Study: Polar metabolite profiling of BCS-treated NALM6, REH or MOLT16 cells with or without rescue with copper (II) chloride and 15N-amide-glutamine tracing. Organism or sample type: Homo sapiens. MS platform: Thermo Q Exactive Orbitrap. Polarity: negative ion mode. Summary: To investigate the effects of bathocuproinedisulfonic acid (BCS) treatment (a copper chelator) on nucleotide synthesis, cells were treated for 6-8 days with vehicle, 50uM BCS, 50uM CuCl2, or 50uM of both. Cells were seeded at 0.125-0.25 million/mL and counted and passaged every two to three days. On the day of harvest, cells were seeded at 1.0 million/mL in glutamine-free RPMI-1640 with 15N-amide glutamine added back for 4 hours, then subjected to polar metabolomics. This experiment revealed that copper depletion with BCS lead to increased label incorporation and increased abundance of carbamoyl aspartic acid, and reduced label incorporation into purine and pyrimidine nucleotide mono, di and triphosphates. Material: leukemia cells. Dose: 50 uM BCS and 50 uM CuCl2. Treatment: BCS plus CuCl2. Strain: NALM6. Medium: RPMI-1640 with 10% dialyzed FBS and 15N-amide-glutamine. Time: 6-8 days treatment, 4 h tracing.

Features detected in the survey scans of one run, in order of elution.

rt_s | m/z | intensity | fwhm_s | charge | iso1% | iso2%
168 | 126.013 | 4.1e5 | 18 | - | - | -
168 | 99.020 | 2.4e5 | 15 | - | - | -
168 | 115.042 | 2.3e5 | 15 | - | - | -
168 | 151.053 | 2.0e5 | 13 | - | - | -
168 | 111.058 | 1.9e5 | 9 | - | - | -
168 | 192.068 | 1.9e5 | 24 | - | - | -
168 | 133.054 | 1.8e5 | 10 | - | - | -
168 | 85.005 | 1.8e5 | 15 | - | - | -
168 | 118.043 | 1.8e5 | 10 | - | - | -
168 | 114.021 | 1.7e5 | 13 | - | - | -
168 | 92.026 | 1.7e5 | 15 | - | - | -
169 | 646.987 | 1.9e6 | 3 | 1 | 26 | 14
169 | 138.021 | 1.8e6 | 12 | - | - | -
169 | 122.009 | 1.0e6 | 10 | - | - | -
169 | 260.029 | 1.0e6 | 19 | 2 | 31 | -
169 | 161.991 | 9.8e5 | 12 | - | - | -
169 | 136.996 | 8.0e5 | 10 | - | - | -
169 | 220.019 | 6.8e5 | 3 | 1 | 5 | -
169 | 242.014 | 6.6e5 | 5 | - | - | -
169 | 303.498 | 6.3e5 | 5 | 2 | 28 | -
169 | 242.177 | 5.8e5 | 12 | - | - | -
169 | 519.070 | 5.8e5 | 9 | - | - | -
169 | 364.062 | 5.2e5 | 13 | 1 | 15 | -
169 | 503.982 | 4.5e5 | 3 | - | - | -
169 | 547.964 | 4.2e5 | 3 | - | - | -
169 | 846.587 | 3.9e5 | 10 | - | - | -
169 | 170.996 | 3.7e5 | 6 | - | - | -
169 | 155.002 | 3.4e5 | 6 | - | - | -
169 | 407.002 | 3.3e5 | 3 | - | - | -
169 | 304.496 | 2.9e5 | 10 | 2 | 34 | -
169 | 310.003 | 2.7e5 | 12 | 1 | 8 | -
169 | 130.933 | 2.7e5 | 13 | - | - | -
169 | 144.032 | 2.5e5 | 12 | - | - | -
169 | 138.003 | 2.4e5 | 19 | - | - | -
169 | 120.011 | 2.3e5 | 12 | - | - | -
169 | 767.544 | 2.1e5 | 10 | - | - | -
169 | 171.989 | 2.1e5 | 6 | - | - | -
169 | 123.904 | 1.9e5 | 10 | - | - | -
169 | 454.969 | 1.8e5 | 9 | 1 | 15 | -
169 | 274.003 | 1.8e5 | 3 | - | - | -
169 | 179.000 | 1.7e5 | 9 | - | - | -
169 | 149.995 | 1.7e5 | 6 | - | - | -
169 | 367.017 | 1.6e5 | 4 | 3 | 71 | -
169 | 332.006 | 1.6e5 | 6 | - | - | -
169 | 114.938 | 1.6e5 | 12 | - | - | -
169 | 166.986 | 1.6e5 | 10 | - | - | -
169 | 391.286 | 1.5e5 | 16 | - | - | -
169 | 549.961 | 1.5e5 | 5 | - | - | -
172 | 121.001 | 2.8e6 | 4 | - | - | -
172 | 255.234 | 1.3e6 | 15 | - | - | -
172 | 820.572 | 8.8e5 | 12 | - | - | -
172 | 283.265 | 7.8e5 | 6 | 1 | 19 | -
172 | 766.541 | 4.4e5 | 12 | - | - | -
172 | 172.959 | 3.4e5 | 10 | - | - | -
172 | 792.541 | 3.3e5 | 10 | 1 | 40 | -
172 | 366.351 | 3.1e5 | 3 | - | - | -
172 | 818.557 | 2.1e5 | 12 | - | - | -
172 | 847.591 | 2.1e5 | 10 | 1 | 80 | -
172 | 763.562 | 2.0e5 | 12 | - | - | -
172 | 870.587 | 1.9e5 | 12 | - | - | -
172 | 885.551 | 1.9e5 | 10 | - | - | -
172 | 298.997 | 1.8e5 | 14 | - | - | -
172 | 794.554 | 1.7e5 | 9 | - | - | -
172 | 722.514 | 1.6e5 | 7 | - | - | -
174 | 190.056 | 7.3e5 | 18 | - | - | -
175 | 121.031 | 1.2e6 | 13 | 1 | 6 | -
175 | 237.052 | 1.1e6 | 4 | - | - | -
175 | 111.010 | 6.9e5 | 13 | - | - | -
175 | 339.030 | 6.4e5 | 13 | 1 | 16 | 8
175 | 99.009 | 4.3e5 | 15 | - | - | -
175 | 87.009 | 3.7e5 | 15 | - | - | -
175 | 101.061 | 2.7e5 | 19 | - | - | -
175 | 100.041 | 2.2e5 | 10 | - | - | -
175 | 279.992 | 1.7e5 | 4 | - | - | -
182 | 397.947 | 1.2e6 | 3 | 1 | 15 | 9
182 | 366.970 | 1.2e6 | 3 | - | - | -
182 | 122.009 | 9.7e5 | 6 | - | - | -
182 | 154.965 | 9.5e5 | 6 | - | - | -
182 | 220.019 | 6.0e5 | 3 | 1 | 9 | -
182 | 186.115 | 5.2e5 | 12 | 1 | 8 | -
182 | 533.993 | 3.0e5 | 3 | 1 | 32 | -
182 | 442.933 | 2.7e5 | 3 | 1 | 19 | -
182 | 353.049 | 1.8e5 | 12 | - | - | -
182 | 492.877 | 1.7e5 | 4 | - | - | -
182 | 274.003 | 1.7e5 | 4 | - | - | -
187 | 121.031 | 8.2e5 | 25 | - | - | -
187 | 237.052 | 7.7e5 | 3 | - | - | -
187 | 340.014 | 2.0e5 | 12 | - | - | -
187 | 84.009 | 1.6e5 | 18 | - | - | -
188 | 564.003 | 2.5e5 | 6 | 1 | 21 | 8
188 | 123.904 | 2.5e5 | 4 | - | - | -
191 | 364.986 | 1.9e5 | 4 | - | - | -
191 | 202.037 | 1.7e5 | 15 | - | - | -
191 | 153.994 | 1.6e5 | 4 | - | - | -
193 | 821.575 | 2.5e5 | 18 | - | - | -
196 | 448.966 | 4.3e5 | 6 | - | - | -
197 | 287.998 | 1.9e5 | 15 | - | - | -
199 | 454.969 | 1.9e5 | 6 | - | - | -
199 | 364.985 | 1.5e5 | 6 | - | - | -
199 | 381.970 | 2.9e6 | 4 | 1 | 16 | 8
